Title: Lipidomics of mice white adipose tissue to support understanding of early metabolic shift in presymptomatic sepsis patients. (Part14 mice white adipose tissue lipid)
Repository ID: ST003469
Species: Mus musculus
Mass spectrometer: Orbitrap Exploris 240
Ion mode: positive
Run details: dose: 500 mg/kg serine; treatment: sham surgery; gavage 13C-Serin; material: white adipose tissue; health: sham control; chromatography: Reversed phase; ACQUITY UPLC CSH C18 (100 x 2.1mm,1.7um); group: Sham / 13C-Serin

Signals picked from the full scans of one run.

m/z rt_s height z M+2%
355.070 629 6.7e6 1 17
1040.334 630 1.4e7 1 88
299.062 630 6.5e6 - -
1026.320 630 5.0e7 1 87
963.251 630 8.4e6 1 68
1054.352 632 4.8e7 - -
1056.351 632 4.7e7 1 35
663.454 632 1.0e7 1 -
680.481 632 6.9e6 1 21
736.543 632 4.5e7 1 14
984.237 641 2.8e7 1 85
662.572 651 3.1e7 1 11
676.588 652 1.1e7 1 13
1256.003 652 8.6e6 1 38
634.541 652 2.5e8 1 10
639.496 652 6.3e7 1 10
655.470 652 3.2e7 1 14
834.220 652 2.0e7 1 68
617.514 652 9.1e6 1 12
744.554 654 3.2e7 1 13
1044.204 669 1.4e7 1 92
834.220 684 6.8e7 1 69
712.289 686 9.5e6 1 46
1044.204 707 9.5e6 1 96
1012.268 722 7.0e6 1 87
984.237 725 2.1e7 1 88
1044.204 731 9.9e6 1 97
684.203 736 3.2e7 1 51
892.299 751 3.0e8 1 72
948.361 751 6.9e6 1 71
788.617 754 2.0e7 1 -
920.329 754 1.2e7 1 74
908.239 759 2.6e7 1 74
1012.268 762 1.0e7 - -
1013.269 764 9.2e6 1 54
1040.299 766 1.3e7 1 89
610.541 769 7.1e6 1 -
1013.268 782 7.3e6 - -
984.237 783 5.1e7 1 85
1040.299 783 8.5e6 1 88
638.572 786 1.2e7 1 11
610.541 787 2.3e8 1 9
615.496 787 6.9e7 1 9
631.470 787 2.1e7 1 14
1208.003 787 1.6e7 1 33
313.274 787 7.8e6 1 -
652.588 787 7.0e6 1 8
575.503 787 1.2e7 1 8
774.253 788 7.8e7 1 60
667.177 788 2.9e7 1 49
757.227 788 2.0e7 1 60
1073.188 790 1.3e7 1 67
1072.308 790 2.3e9 1 99
1128.370 790 9.4e7 1 102
1100.337 790 3.9e7 1 95
1114.350 790 2.1e7 1 97
1073.156 790 1.7e7 1 62
1095.236 790 1.5e7 1 49
1093.236 790 1.3e7 1 -
355.070 790 1.1e7 1 24
1038.271 790 1.0e7 1 -
203.086 790 8.4e6 - -
1113.334 790 7.8e6 - -
202.078 791 3.2e7 1 -
1073.460 791 1.6e7 1 58
1073.430 791 1.3e7 - -
359.029 791 1.1e7 1 18
299.062 791 1.0e7 1 -
1037.272 791 8.3e6 - -
268.978 791 6.5e6 - -
1075.428 791 6.5e6 - -
968.210 792 1.7e7 1 48
967.211 792 1.5e7 - -
746.570 792 1.3e7 1 -
636.556 793 4.8e8 1 10
641.512 793 9.4e7 1 10
984.237 793 8.0e7 1 86
1040.299 793 3.3e7 1 89
1260.035 793 2.3e7 1 39
601.519 793 1.7e7 1 10
619.530 793 1.3e7 1 -
1058.254 793 1.3e7 1 106
339.289 793 6.8e6 - -
848.272 794 1.4e8 1 72
657.486 794 2.3e7 1 16
664.588 794 1.2e7 1 -
678.604 794 8.5e6 1 -
774.253 797 1.1e7 1 56
536.613 798 1.6e7 1 8
908.239 802 2.2e7 1 69
1044.204 803 4.7e7 1 93
1100.267 803 2.4e7 1 105
1194.221 803 1.0e7 - -
1134.254 803 2.9e7 1 107
1192.316 803 1.2e7 - -
758.222 803 1.1e7 1 59
1190.316 803 1.0e7 - -
1073.235 803 8.7e6 1 63
1072.234 803 7.9e6 - -
744.206 805 1.3e7 1 56
1195.222 805 1.2e7 1 -
924.270 805 1.8e7 1 76
1012.267 809 2.2e7 1 94
984.237 809 1.4e8 1 88
1040.298 809 4.0e7 1 87
786.308 809 3.6e7 1 54
1026.284 809 1.3e7 1 86
991.186 809 8.4e6 1 38
968.211 809 8.3e6 1 43
967.212 809 7.9e6 - -
990.186 809 7.3e6 - -
1005.166 809 7.0e6 1 91
989.187 809 6.5e6 - -
862.287 811 6.5e6 1 66
924.270 812 1.1e8 1 81
952.301 812 9.2e6 1 78
817.193 812 7.3e6 - -
966.317 814 8.3e8 1 82
1022.380 814 2.4e7 1 86
995.349 814 1.3e7 1 47
994.348 814 1.2e7 - -
982.258 815 5.4e7 1 -
1039.321 815 1.4e7 - -
1038.320 815 1.2e7 - -
892.298 815 8.8e6 1 78
813.684 816 4.2e7 1 17
1174.357 816 2.5e7 1 99
1146.327 816 1.9e9 1 -
1202.389 816 1.1e8 1 -
202.078 816 3.3e7 1 -
1188.368 816 1.9e7 1 86
1148.494 816 1.6e7 - -
1147.158 816 1.3e7 1 60
1147.497 816 1.3e7 - -
1167.255 816 1.3e7 1 99
1148.191 816 1.2e7 - -
1148.461 816 1.0e7 - -
1114.287 816 8.5e6 - -
359.029 816 8.3e6 1 16
1187.352 816 7.0e6 - -
1111.286 816 6.7e6 1 100
299.062 816 6.7e6 1 -
355.070 816 6.5e6 1 26
787.669 818 3.7e7 1 12
924.270 818 3.3e7 1 81
758.222 819 7.3e7 1 56
591.496 819 2.0e7 1 11
1160.003 819 8.4e6 1 32
586.541 819 8.4e6 1 8
814.284 819 8.1e6 1 60
551.503 819 6.5e6 1 -
1134.255 820 3.4e7 1 100
1190.311 820 2.0e7 1 -
678.567 820 7.9e6 1 13
1132.273 820 8.8e6 1 -
684.239 820 8.5e6 1 49
1252.283 820 6.9e6 - -
742.281 821 1.9e7 1 51
1386.194 822 1.2e7 1 -
1442.257 822 8.5e6 1 -
612.556 822 1.2e8 1 9
617.512 822 5.5e7 1 9
1212.034 822 2.4e7 1 37
633.486 822 1.6e7 1 14
577.519 822 1.4e7 1 8
704.583 824 2.6e7 1 13
662.572 824 1.1e7 1 -
922.291 824 1.4e8 1 -
1352.206 824 1.8e7 1 -
1296.145 824 1.7e7 1 -
638.572 826 1.5e8 1 11
925.272 826 1.1e8 1 49
980.333 826 1.1e7 1 84
952.301 826 7.9e6 1 79
339.289 826 6.8e6 1 -
643.527 826 4.5e7 1 10
1264.066 826 1.4e7 1 35
659.501 826 1.3e7 1 15
603.534 826 8.8e6 1 -
889.233 826 7.6e6 1 71
1058.256 828 8.6e6 1 99
1236.177 830 5.5e7 1 -
1176.210 830 5.2e7 1 -
1074.288 830 2.5e7 1 97
1086.160 830 9.9e6 1 104
1292.239 831 2.8e7 1 -
1232.273 831 2.3e7 1 -
1264.206 831 1.1e7 1 106
664.588 832 2.7e7 1 13
1026.193 832 8.6e7 1 94
669.543 832 1.0e7 1 10
1445.382 832 6.6e6 1 85
1220.346 835 1.5e9 1 -
1277.409 835 1.2e8 1 71
1276.408 835 9.7e7 - -
1075.288 835 2.6e7 1 58
1248.374 835 2.2e7 1 109
1263.387 835 2.1e7 1 57
1262.385 835 1.7e7 - -
1132.349 835 1.3e7 1 33
1221.161 835 1.2e7 1 63
1241.274 835 1.2e7 - -
1222.197 835 1.1e7 3 -
1221.198 835 1.0e7 3 -
1221.493 835 7.6e6 1 -
202.078 836 3.1e7 1 -
801.684 836 1.9e7 1 13
1136.253 836 1.8e7 1 -
1242.275 836 1.5e7 1 84
1190.315 836 1.4e7 1 106
1117.243 836 8.0e6 1 72
359.028 836 7.0e6 1 -
1116.243 836 6.7e6 - -
203.086 836 6.5e6 - -
1096.399 838 2.2e7 1 92
1292.240 838 1.4e7 - -
1040.336 839 5.7e8 1 92
1293.240 839 1.9e7 1 76
1236.176 839 1.6e7 1 -
564.644 839 8.5e6 1 -
818.225 839 8.0e6 1 52
1068.366 839 6.9e6 1 94
1112.338 839 6.5e6 - -
1056.276 839 3.1e7 1 104
1113.340 839 7.7e6 1 76
860.326 840 3.4e7 1 64
1176.210 841 1.5e8 1 -
1232.273 841 3.8e7 1 -
1074.287 842 2.8e7 1 101
1130.350 842 1.2e7 1 108
1204.239 842 8.8e6 1 95
1219.257 842 8.3e6 1 72
1218.256 842 6.8e6 - -
737.546 843 9.5e6 - -
1116.243 847 1.1e8 1 105
1172.306 847 2.3e7 1 106
996.310 847 8.2e7 1 88
736.543 847 2.0e7 - -
1326.228 847 1.7e7 1 -
1207.299 847 1.1e7 1 71
1206.300 847 8.7e6 - -
1176.210 849 8.6e7 1 -
680.583 849 3.4e7 1 10
1232.273 849 2.9e7 1 -
685.538 849 1.0e7 1 12
1225.301 849 8.2e6 1 72
832.241 850 3.8e7 1 68
966.226 850 3.8e7 1 82
706.598 851 1.9e7 1 15
816.300 851 1.1e7 1 64
1336.402 852 1.2e7 1 -
1294.365 852 1.0e9 1 -
1351.427 852 1.2e8 1 81
1350.427 852 8.7e7 - -
202.078 852 2.1e7 1 -
1317.294 852 1.0e7 1 58
1315.294 852 8.9e6 1 -
1295.568 852 8.1e6 1 66
1294.163 852 7.5e6 1 -
1295.204 852 7.1e6 1 75
815.700 853 1.9e7 1 15
1322.398 853 1.4e7 1 -
619.527 855 2.3e7 1 10
614.572 855 1.8e7 1 11
1216.065 855 1.2e7 1 36
579.535 855 9.2e6 1 -
1056.276 857 2.7e7 1 96
640.588 858 8.6e6 1 -
1114.355 858 4.3e8 1 105
1171.418 858 2.9e7 1 64
1170.417 858 2.5e7 - -
1142.384 858 8.0e6 1 79
666.603 858 6.8e6 1 15
1130.295 860 1.9e7 1 100
1188.362 860 6.7e6 - -
648.629 862 6.7e6 1 13
934.345 865 2.9e7 1 73
1266.261 865 1.7e7 1 -
1206.294 865 1.0e7 1 -
1382.290 865 7.5e6 1 -
906.260 865 6.6e6 1 63
1056.276 866 1.5e7 1 88
1368.384 867 6.9e8 1 -
1424.446 867 7.2e7 1 -
1396.411 867 1.3e7 1 -
1410.422 867 8.9e6 1 -
1370.207 867 7.1e6 1 57
1070.329 867 3.6e7 1 101
202.078 867 9.7e6 1 -
592.676 872 1.1e7 1 9
906.259 873 2.0e7 1 80
682.598 875 1.2e7 1 15
1323.324 875 1.0e7 1 82
1322.323 875 7.2e6 - -
1188.373 875 3.2e8 1 -
1244.436 875 2.7e7 1 -
890.319 875 1.0e7 1 62
202.078 875 8.7e6 1 -
708.614 876 1.1e7 1 19
1262.367 877 7.1e6 1 90
1206.302 877 1.7e7 1 79
1205.314 877 1.2e7 - -
1204.314 877 9.8e6 - -
1442.403 880 3.6e8 1 -
1498.465 880 1.1e7 1 -
1144.347 884 2.3e7 1 -
1008.364 885 2.2e7 1 81
647.559 886 1.2e7 1 10
642.603 886 8.9e6 1 11
1206.293 890 8.7e6 1 -
1262.393 890 2.1e8 1 -
1318.455 890 1.9e7 1 -
1325.322 890 7.5e6 1 -
1322.324 890 7.2e6 1 -
1459.233 891 9.0e6 1 107
980.278 893 1.1e7 1 84
772.685 896 1.9e7 1 16
699.596 896 1.8e7 1 14
1308.216 896 1.3e7 1 -
721.578 896 9.6e6 1 14
1218.366 899 1.2e7 1 -
1082.383 903 1.4e7 1 94
1336.412 904 1.2e8 1 -
1392.474 904 1.5e7 1 -
1054.297 910 7.3e6 1 98
1410.431 917 7.9e7 1 -
1466.493 917 1.1e7 1 -
1156.402 917 1.0e7 1 107
816.708 927 7.0e6 1 16
1484.449 928 3.8e7 1 -
842.723 932 7.9e6 1 20
868.739 934 2.1e7 1 21
915.765 934 1.9e7 2 -
915.265 934 1.0e7 - -
873.694 934 8.0e6 1 19
894.754 937 4.8e7 1 22
899.710 937 1.5e7 1 20
950.817 937 1.1e7 1 26
915.684 937 9.9e6 1 27
936.802 937 7.7e6 1 25
952.275 943 1.4e7 2 -
792.708 945 8.8e6 1 17
823.678 946 9.4e6 1 17
818.723 947 2.7e7 1 19
874.784 947 8.7e6 1 19
849.694 948 1.7e7 1 18
865.668 948 7.8e6 1 23
886.786 949 1.1e7 1 21
844.739 949 1.0e8 1 18
900.801 949 2.2e7 1 23
926.817 950 4.2e7 1 24
875.710 950 3.1e7 1 17
912.802 950 2.4e7 1 21
891.684 950 1.3e7 1 25
870.755 951 2.3e8 1 22
989.784 951 2.4e7 2 -
989.283 951 1.1e7 - -
896.770 953 5.9e8 1 22
938.818 953 3.7e7 1 23
901.726 953 3.5e7 1 22
924.801 953 2.6e7 1 -
952.833 953 8.0e7 1 22
917.700 953 1.6e7 1 26
202.078 954 9.6e6 1 -
700.628 955 1.1e7 1 14
756.690 955 7.6e6 1 14
922.785 956 9.5e6 1 -
858.755 959 9.8e6 1 20
1026.294 959 8.5e6 2 -
884.770 960 8.2e6 1 -
794.723 963 1.0e7 1 14
922.786 964 1.4e7 1 -
825.695 964 1.1e7 1 17
876.800 965 2.4e7 1 16
862.786 965 1.0e7 1 23
820.739 965 9.5e7 1 18
888.802 965 2.5e7 1 21
851.710 965 2.5e7 1 17
867.684 965 9.3e6 1 29
846.754 966 4.4e8 1 19
902.817 966 7.0e7 1 20
877.726 967 2.4e7 1 18
1063.802 967 1.2e7 2 -
893.699 967 1.0e7 1 28
914.817 968 3.4e7 1 -
872.770 969 1.1e9 1 20
928.832 969 2.0e8 1 22
898.786 969 1.2e9 1 23
954.848 969 1.9e8 1 23
202.078 969 2.3e7 1 -
926.816 970 3.3e7 1 -
940.833 971 3.6e7 1 31
903.741 971 2.7e7 1 25
919.716 971 1.2e7 1 28
922.785 971 6.7e6 1 -
924.801 972 2.7e7 1 -
1100.813 974 9.1e6 2 -
834.755 975 9.1e6 1 16
860.770 976 2.2e7 1 24
916.833 976 7.9e6 1 21
